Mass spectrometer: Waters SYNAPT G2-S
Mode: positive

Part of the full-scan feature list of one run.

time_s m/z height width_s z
47 409.182 5.1e3 5 -
47 316.121 5.0e3 3 -
47 191.106 4.6e3 4 -
47 133.101 4.4e3 4 -
47 123.117 4.4e3 4 -
47 149.096 4.3e3 10 -
47 109.101 4.2e3 6 -
47 146.060 3.9e3 6 -
47 177.127 3.9e3 4 -
47 197.128 3.8e3 6 -
47 321.130 3.6e3 5 -
47 153.054 3.5e3 4 -
47 221.153 3.5e3 4 -
47 196.169 3.5e3 4 -
47 145.101 3.4e3 7 -
47 105.070 3.4e3 6 -
47 237.149 3.4e3 6 -
47 137.107 3.3e3 6 -
47 135.081 3.3e3 4 -
47 119.086 3.3e3 6 -
47 225.148 3.2e3 3 -
47 211.108 3.1e3 6 -
47 147.117 3.1e3 6 -
47 159.117 3.1e3 4 -
47 177.164 3.0e3 5 -
47 184.108 3.0e3 3 -
47 179.106 2.9e3 5 -
47 137.096 2.9e3 4 -
47 209.154 2.9e3 3 -
47 191.143 2.9e3 4 -
47 137.060 2.9e3 5 -
47 180.113 2.8e3 5 -
47 107.086 2.7e3 7 -
47 165.127 2.7e3 4 -
47 126.055 2.7e3 5 -
47 131.085 2.6e3 6 -
47 239.148 2.6e3 5 -
47 155.106 2.6e3 5 -
47 216.138 2.6e3 6 -
47 178.086 2.6e3 6 -
